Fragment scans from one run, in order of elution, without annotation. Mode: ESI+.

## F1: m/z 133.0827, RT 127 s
89.056 27
133.084 100

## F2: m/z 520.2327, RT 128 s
189.042 6
191.047 4
207.055 6
233.067 6
251.081 4
277.090 9
278.097 9
321.120 100
322.123 22
507.513 4

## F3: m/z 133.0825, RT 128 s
87.098 17
89.060 63
131.110 3
133.086 100

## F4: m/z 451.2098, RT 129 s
89.060 9
133.085 7
233.065 5
249.039 8
283.174 58
293.069 9
321.121 50
337.094 100
338.095 19
339.088 5

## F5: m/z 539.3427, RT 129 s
233.066 9
251.075 10
257.184 70
258.182 9
277.099 7
283.172 18
321.120 100
322.125 9
323.127 6
479.226 7

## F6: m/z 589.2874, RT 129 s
84.077 26
307.130 100
321.121 39
324.090 24
337.096 28
407.858 24
518.471 26
572.301 28
587.232 24
587.284 23

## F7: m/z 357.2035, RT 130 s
89.058 50
101.059 40
133.085 95
145.085 100
163.092 18
177.110 36
189.113 46
195.124 49
207.122 55
251.144 26

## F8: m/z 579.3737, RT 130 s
234.176 30
280.190 71
283.170 100
297.222 79
398.157 29
407.184 27
455.500 32
467.840 35
509.223 32
535.472 31

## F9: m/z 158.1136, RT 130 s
95.085 49
96.089 8
102.973 6
105.067 7
123.082 12
124.082 5
139.054 6
141.091 10
142.987 8
158.117 100

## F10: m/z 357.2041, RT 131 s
89.059 57
101.059 42
133.085 100
145.084 61
151.098 18
163.094 19
189.113 39
195.124 38
251.149 18
313.183 23

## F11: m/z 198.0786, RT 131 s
132.042 1
145.012 2
154.057 9
154.142 2
163.041 1
175.031 2
176.069 22
187.028 2
194.120 1
198.082 100

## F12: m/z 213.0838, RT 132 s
145.055 41
152.071 31
160.056 100
176.057 27
182.071 72
185.080 27
188.968 25
194.994 27
195.126 71
213.085 82

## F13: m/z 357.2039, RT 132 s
89.059 44
101.059 29
133.085 100
145.084 66
151.096 14
177.112 15
189.112 32
207.122 18
251.149 34
269.159 12

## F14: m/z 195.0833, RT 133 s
90.061 9
107.114 12
133.086 18
138.062 9
151.100 22
154.056 12
166.984 8
176.980 100
177.119 8
195.086 47

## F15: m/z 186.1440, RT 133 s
95.085 60
123.072 9
123.083 14
143.092 10
165.060 13
169.122 15
170.062 16
170.124 16
171.032 8
186.147 100

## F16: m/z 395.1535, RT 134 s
130.049 61
188.088 53
189.073 49
232.152 61
263.088 100
281.211 48
307.133 51
324.046 50
351.136 100
393.175 50

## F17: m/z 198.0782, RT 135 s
117.033 3
132.042 3
139.054 3
141.046 4
141.074 3
145.019 4
145.050 20
154.059 15
176.069 16
198.081 100

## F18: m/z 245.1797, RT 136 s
86.097 100
87.102 16
112.074 19
132.098 19
175.083 16
198.136 24
202.086 20
208.129 18
228.115 16
228.962 21

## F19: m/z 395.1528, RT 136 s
87.043 42
95.082 43
154.057 69
235.098 82
277.002 52
281.118 46
305.144 59
339.076 49
349.169 100
380.183 54

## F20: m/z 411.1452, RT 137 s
189.041 4
207.052 6
233.069 14
251.079 9
277.093 10
321.119 12
365.147 100
366.149 17
367.146 2

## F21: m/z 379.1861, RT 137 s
173.099 34
222.013 45
222.084 50
249.038 100
277.140 41
293.077 65
294.072 37
307.081 41
319.087 43
337.092 85

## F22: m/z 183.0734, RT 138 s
119.001 1
124.972 2
130.044 2
139.050 2
159.028 1
161.065 16
163.023 5
165.964 1
181.035 1
183.077 100

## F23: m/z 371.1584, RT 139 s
175.053 10
193.064 28
195.060 10
219.077 5
263.105 15
327.196 3
351.158 100
352.164 15
353.164 5
369.165 5

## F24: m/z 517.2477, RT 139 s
191.063 8
249.041 7
293.067 12
327.200 65
328.204 9
337.093 9
379.124 9
381.120 100
382.122 20
383.125 7

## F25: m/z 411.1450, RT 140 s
189.043 4
207.055 4
228.122 5
233.069 9
251.081 3
277.096 11
303.113 3
321.121 9
365.147 100
366.153 15

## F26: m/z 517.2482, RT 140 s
233.069 12
243.969 14
327.197 30
328.202 16
379.134 13
381.120 100
382.117 14
401.227 13
460.494 12
469.188 39

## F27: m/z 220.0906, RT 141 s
145.022 11
145.052 9
154.059 31
167.066 40
175.025 12
176.070 32
189.040 13
198.082 100
207.055 18
211.095 9

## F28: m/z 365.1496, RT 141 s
169.138 31
209.094 30
257.089 31
265.954 40
320.182 35
321.113 29
338.038 34
351.233 28
361.694 39
363.158 100

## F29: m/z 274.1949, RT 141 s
95.085 28
112.110 46
113.114 8
123.077 11
140.101 14
158.114 11
181.122 29
198.148 100
199.151 10
204.087 8

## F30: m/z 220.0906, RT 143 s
145.051 8
154.056 4
167.063 12
176.066 12
189.078 7
190.083 2
198.079 12
199.092 3
207.053 5
220.094 100

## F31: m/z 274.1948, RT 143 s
95.084 18
112.114 33
113.063 9
139.055 11
140.105 52
181.122 17
185.054 10
198.147 100
199.151 16
258.026 10

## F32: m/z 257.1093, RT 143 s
160.055 29
182.069 74
194.077 27
204.082 36
211.095 22
216.093 17
235.098 67
239.146 100
239.199 17
244.977 21

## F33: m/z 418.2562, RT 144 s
89.060 4
101.058 6
133.085 11
177.110 5
189.110 3
207.126 3
401.238 100
401.296 3
402.241 14
418.259 9

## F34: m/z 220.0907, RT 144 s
132.043 8
139.049 14
141.049 7
145.051 17
148.054 8
152.059 19
167.062 29
176.065 8
198.081 12
220.094 100

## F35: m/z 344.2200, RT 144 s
133.087 13
177.108 3
221.136 9
239.219 3
309.190 4
315.116 4
327.201 100
328.161 3
328.205 18
342.150 4

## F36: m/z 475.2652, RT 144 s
89.059 8
133.085 20
145.086 8
163.097 9
207.120 10
227.097 7
251.149 9
325.178 11
437.713 6
475.271 100

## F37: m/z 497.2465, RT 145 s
130.156 20
171.074 19
233.067 29
243.088 17
367.255 17
371.234 18
406.176 17
409.167 100
457.500 20
486.187 19

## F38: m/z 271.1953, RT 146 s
86.096 100
87.099 53
126.041 23
158.113 32
169.095 18
216.942 19
253.120 22
253.192 13
254.141 29
254.191 28

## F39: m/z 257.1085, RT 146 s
99.043 57
156.099 91
161.062 100
167.068 64
182.067 97
200.977 55
204.081 76
210.150 65
219.061 72
235.108 51

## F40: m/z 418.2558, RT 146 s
193.067 42
356.236 32
371.225 88
372.229 27
395.677 31
396.183 81
397.191 59
401.235 59
416.191 100
416.280 70

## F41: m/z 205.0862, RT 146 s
117.040 1
139.050 2
148.055 1
161.063 20
163.027 2
174.070 1
181.039 1
183.077 27
189.043 4
205.090 100

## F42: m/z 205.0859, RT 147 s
139.051 3
145.018 2
152.058 2
161.063 19
162.068 2
174.069 2
183.077 30
184.078 2
189.043 3
205.090 100

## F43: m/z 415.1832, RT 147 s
175.054 11
193.063 42
195.060 10
219.078 13
263.106 10
307.135 7
395.184 100
396.190 26
413.198 14
415.189 27

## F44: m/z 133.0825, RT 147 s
86.094 12
89.057 16
133.085 100

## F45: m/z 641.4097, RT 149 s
177.112 4
233.139 3
265.162 3
271.201 100
272.203 20
368.165 16
369.170 5
371.227 61
372.228 15
409.173 5

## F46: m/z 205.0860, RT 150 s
139.050 5
145.017 4
148.058 2
161.065 17
174.078 2
181.043 2
183.078 29
189.043 7
193.072 2
205.089 100

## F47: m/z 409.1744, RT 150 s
266.067 34
312.046 32
334.980 26
349.180 26
367.146 26
374.076 40
388.982 26
394.222 31
407.191 100
407.219 88

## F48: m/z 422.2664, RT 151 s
95.086 11
140.107 4
167.107 4
255.126 4
263.071 4
328.107 5
360.998 4
363.161 8
420.236 6
422.272 100

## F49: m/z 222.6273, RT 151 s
95.084 61
97.969 67
159.972 76
162.993 64
167.106 78
201.060 68
206.110 100
210.032 79
218.085 67
221.075 55

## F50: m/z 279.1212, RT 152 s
86.097 100
160.055 23
167.065 20
182.069 67
189.040 23
203.065 26
204.082 86
211.087 27
226.097 77
251.087 28

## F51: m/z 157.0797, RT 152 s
95.085 100
123.080 50
141.089 5

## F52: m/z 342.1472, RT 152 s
95.086 30
141.091 12
158.117 12
254.134 45
278.138 45
296.147 56
306.133 14
324.148 31
327.202 63
342.152 100

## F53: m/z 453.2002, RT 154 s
189.038 68
409.190 81
451.219 100

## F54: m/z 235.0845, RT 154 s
138.030 64
147.035 77
158.978 20
160.044 83
191.055 19
204.006 21
205.013 62
205.828 21
216.054 16
235.088 100

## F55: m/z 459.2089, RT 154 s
175.052 7
193.063 28
195.061 9
227.103 8
263.107 12
415.256 7
439.211 100
440.213 20
441.215 6
457.215 8

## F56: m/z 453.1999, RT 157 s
271.940 11
320.030 14
357.220 11
381.955 12
393.202 13
393.915 11
395.223 14
430.763 11
438.240 19
451.210 100

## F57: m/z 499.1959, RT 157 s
189.046 16
231.125 10
233.070 27
277.093 19
365.149 15
409.175 10
453.202 100
454.204 22
459.117 10
499.196 10

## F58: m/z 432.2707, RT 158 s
89.060 3
133.084 10
177.111 12
221.137 6
327.204 3
371.220 4
372.238 3
415.252 100
416.255 18
417.254 7

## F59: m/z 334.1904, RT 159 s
86.093 42
160.131 68
161.143 69
173.128 90
201.118 100
219.132 37
263.083 37
312.133 34
313.102 41
332.212 34

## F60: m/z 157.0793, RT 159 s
95.048 4
95.085 17
97.111 4
98.986 6
123.076 6
134.938 3
142.982 5
157.082 100

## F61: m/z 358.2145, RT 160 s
95.083 4
137.096 4
247.078 4
252.195 5
280.190 4
281.199 3
298.199 100
299.202 23
300.211 3
316.143 3

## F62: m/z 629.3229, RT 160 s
249.112 100
273.841 52
293.064 37
326.019 37
375.166 36
497.229 71
499.237 45
513.216 46
626.268 38
627.288 49

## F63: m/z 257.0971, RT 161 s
89.060 55
138.030 89
160.989 47
182.057 78
205.015 51
226.083 28
231.034 27
233.054 27
239.147 32
249.045 100

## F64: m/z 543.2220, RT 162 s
189.043 5
233.068 22
249.114 7
251.084 5
277.095 9
303.116 6
365.142 6
453.198 6
497.226 100
498.228 29

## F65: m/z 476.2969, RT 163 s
89.059 7
133.086 15
177.108 6
221.139 3
283.173 4
371.231 3
459.279 100
460.283 15
461.282 3
474.245 3

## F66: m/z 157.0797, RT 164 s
95.085 17
120.981 2
123.081 10
134.976 3
134.998 1
140.066 1
141.089 3
142.979 2
154.951 2
157.083 100

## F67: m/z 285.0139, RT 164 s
90.978 4
108.045 18
109.046 5
130.020 4
131.102 4
156.010 100
184.005 4
239.147 4
259.042 5
268.128 4

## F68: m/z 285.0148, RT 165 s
92.051 6
108.043 20
156.010 100
157.011 15
157.993 7
177.107 6
239.083 6
251.095 6
262.959 7
269.155 6

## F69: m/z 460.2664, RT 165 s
89.060 60
133.084 54
260.910 58
264.132 64
271.128 54
285.010 58
327.201 42
371.225 64
443.246 100
457.475 54

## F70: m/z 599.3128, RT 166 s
199.183 41
209.765 37
271.096 42
271.128 100
396.681 43
529.269 34
555.268 41
594.824 42
596.270 33
597.308 72

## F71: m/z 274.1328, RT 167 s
89.059 46
111.041 28
133.091 30
175.052 55
193.064 84
219.079 40
237.064 30
251.114 48
263.108 88
272.130 100

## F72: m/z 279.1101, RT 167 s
138.031 100
139.041 22
147.035 69
160.045 76
181.056 33
182.057 79
204.072 40
205.015 29
249.040 60
263.057 32

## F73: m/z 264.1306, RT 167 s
133.086 65
144.073 46
156.998 24
166.085 100
167.086 26
168.137 23
217.089 60
219.075 35
219.113 54
244.099 29

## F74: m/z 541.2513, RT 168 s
201.123 9
216.121 9
237.134 10
285.115 9
310.224 10
422.237 11
457.188 9
478.212 10
481.264 12
539.267 100

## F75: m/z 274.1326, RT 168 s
104.054 61
164.064 63
178.088 100
193.059 79
197.041 71
219.079 89
229.160 63
251.114 61
256.144 89
265.134 67

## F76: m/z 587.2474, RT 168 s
211.138 11
233.070 21
251.080 19
259.085 22
452.211 15
503.570 13
508.596 12
541.251 100
542.254 29
543.249 12

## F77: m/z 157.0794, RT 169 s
91.053 2
95.085 15
95.123 2
123.080 2
126.050 2
141.089 7
157.083 100

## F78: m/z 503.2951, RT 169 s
89.059 19
133.085 100
177.112 37
221.137 11
353.846 10
388.898 13
454.744 13
459.272 13
491.426 15
500.207 10

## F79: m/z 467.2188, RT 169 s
101.061 23
133.081 27
248.126 37
304.047 25
310.126 26
312.145 100
313.153 25
431.766 32
450.015 25
465.257 68

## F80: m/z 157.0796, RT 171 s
95.084 6
121.023 2
123.081 9
126.953 2
134.943 2
135.051 2
141.088 4
142.983 3
157.083 100

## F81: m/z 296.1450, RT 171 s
133.086 22
149.035 14
193.065 61
198.093 16
219.081 17
253.075 15
263.102 22
273.127 23
277.095 15
294.144 100

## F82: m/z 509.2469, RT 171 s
95.007 32
241.103 35
247.037 33
256.097 33
311.210 38
312.107 39
434.165 34
449.476 39
507.277 41
507.494 100

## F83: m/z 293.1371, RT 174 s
101.059 56
126.101 55
183.075 60
189.039 65
196.087 62
210.110 57
227.104 78
233.065 100
262.128 64
277.094 64

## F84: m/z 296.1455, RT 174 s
89.057 58
95.083 57
108.076 81
138.086 72
184.076 57
199.012 82
202.108 100
216.120 64
241.154 61
251.194 63

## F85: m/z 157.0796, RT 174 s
84.962 2
95.086 11
123.082 4
138.984 2
141.089 5
157.082 100

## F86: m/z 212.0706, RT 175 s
114.054 53
138.032 69
188.017 75
190.028 50
192.837 59
192.988 51
195.098 43
201.072 40
206.034 43
208.134 100

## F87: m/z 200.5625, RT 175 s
97.102 71
114.053 78
115.059 93
131.014 100
172.051 87
178.978 77
182.981 84
196.858 53
196.895 39
198.891 46

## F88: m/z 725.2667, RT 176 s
177.114 28
307.123 27
328.101 24
329.106 48
330.202 32
407.128 25
456.194 28
535.287 27
582.170 29
725.266 100

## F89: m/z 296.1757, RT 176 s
89.059 100
102.067 11
107.071 6
124.080 11
133.085 99
155.097 19
177.111 62
178.113 6
221.135 15
283.173 15

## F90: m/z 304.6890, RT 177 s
87.049 14
89.059 100
133.085 83
134.089 13
175.092 19
177.112 37
221.138 30
243.152 25
283.172 21
296.176 16

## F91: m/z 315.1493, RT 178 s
89.061 80
133.087 70
189.041 47
196.086 77
232.127 70
233.064 65
251.082 56
277.098 100
293.150 75
307.673 88

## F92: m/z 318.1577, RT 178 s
89.061 37
96.119 48
107.068 34
133.086 44
221.105 41
229.109 44
234.096 100
259.054 34
274.123 44
284.188 37

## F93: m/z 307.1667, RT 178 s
89.069 16
133.087 46
195.116 15
217.076 11
247.137 12
260.937 9
277.101 12
283.180 10
291.131 11
305.155 100

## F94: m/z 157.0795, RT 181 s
84.958 2
95.084 17
110.072 2
123.079 4
133.975 2
141.086 4
142.983 4
148.958 3
152.947 2
157.083 100

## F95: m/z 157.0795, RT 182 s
95.086 12
97.991 3
102.971 2
104.028 1
106.992 1
115.966 2
123.084 1
124.951 2
141.088 6
157.083 100

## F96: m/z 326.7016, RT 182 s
89.059 100
133.085 60
134.093 32
153.055 22
175.139 27
177.109 83
251.912 27
269.979 25
280.167 25
318.194 23

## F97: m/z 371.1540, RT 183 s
89.058 35
214.115 100
251.075 32
254.134 65
255.137 34
337.675 34
348.158 63
348.746 37
349.159 32
351.250 32

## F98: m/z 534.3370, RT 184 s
296.080 57
383.857 52
460.138 56
484.080 50
494.796 50
495.908 52
517.314 100
517.334 100
525.762 56
532.321 70

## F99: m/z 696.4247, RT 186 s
133.083 41
177.110 41
221.141 10
545.985 7
556.883 8
571.489 7
679.413 100
680.408 32
681.425 10
693.382 8

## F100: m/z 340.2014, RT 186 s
89.059 100
107.070 28
124.078 18
133.085 80
155.097 29
177.111 47
221.137 29
263.079 25
265.160 16
283.177 19

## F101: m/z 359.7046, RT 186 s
89.056 63
133.086 50
166.088 47
177.107 100
196.086 39
210.117 57
245.069 43
245.183 31
263.079 79
351.195 47

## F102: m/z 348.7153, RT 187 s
89.060 34
133.014 21
133.084 100
144.076 20
177.114 47
232.137 22
243.162 21
283.191 21
286.135 20
320.912 19

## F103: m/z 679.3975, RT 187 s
133.087 86
193.094 89
222.063 62
286.124 75
299.945 98
327.216 71
528.206 67
630.476 68
641.738 100
677.010 73

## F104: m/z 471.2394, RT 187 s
163.061 27
200.121 25
243.035 21
271.201 54
303.171 100
331.166 49
395.216 22
428.727 28
461.856 25
465.482 25

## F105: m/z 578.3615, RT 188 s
89.062 30
103.076 77
158.117 28
275.853 29
293.111 31
325.152 27
481.246 37
519.201 100
561.338 43
575.330 29

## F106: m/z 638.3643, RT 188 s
147.048 90
233.081 55
331.110 42
481.262 83
503.235 100
504.231 72
519.204 90
537.211 49
585.338 83
616.081 43

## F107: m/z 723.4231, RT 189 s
89.059 58
133.083 77
177.111 100
178.111 30
221.138 65
265.158 45
371.217 27
441.274 59
529.316 61
543.783 26

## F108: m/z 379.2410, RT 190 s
89.058 49
133.086 100
177.113 34
188.102 41
199.127 21
283.174 17
359.181 20
362.221 37
362.723 18
373.214 49

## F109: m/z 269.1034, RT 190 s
203.102 27
232.101 24
232.922 21
234.948 25
238.080 21
240.061 19
246.105 33
251.083 29
252.935 21
269.105 100

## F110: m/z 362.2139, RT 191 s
89.059 100
95.085 22
133.086 65
177.110 41
191.939 26
212.916 27
219.136 26
297.678 24
322.903 29
340.925 25

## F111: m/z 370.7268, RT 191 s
133.087 100
157.984 48
177.110 44
194.949 44
254.063 41
254.136 53
264.090 64
310.115 43
320.888 48
365.187 52

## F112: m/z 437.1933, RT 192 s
189.041 10
207.053 14
233.070 23
251.080 14
277.097 28
403.207 37
403.709 17
414.199 100
414.701 49
415.202 17

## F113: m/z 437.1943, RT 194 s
251.079 57
321.121 43
339.689 29
378.240 33
392.184 33
403.212 35
414.196 43
414.867 39
419.256 28
435.251 100

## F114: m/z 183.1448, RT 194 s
100.076 23
101.083 4
102.073 3
115.978 3
131.973 5
139.933 5
156.138 100
157.140 12
157.172 3
159.969 9

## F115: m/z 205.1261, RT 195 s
95.075 11
136.053 4
143.048 3
167.102 4
178.118 20
183.045 8
186.002 5
205.130 100

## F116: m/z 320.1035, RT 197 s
180.098 2
276.119 100
277.123 15

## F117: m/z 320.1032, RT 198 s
86.097 4
104.091 3
115.022 3
170.012 3
200.123 3
276.120 100
277.121 21
278.120 4
298.132 4
299.085 4

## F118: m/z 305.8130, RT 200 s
161.062 82
183.158 99
190.062 83
192.060 93
205.023 81
221.164 98
227.101 100
284.130 85
284.888 84
297.027 97

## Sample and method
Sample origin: Homo sapiens
MS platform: maXis
Clinical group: healthy
Material: facial skin swab
Method: C18 reverse phase, ESI positive, maXis
Extract: ethanol-water 1:1
Title: Shiseido skin samples
Repository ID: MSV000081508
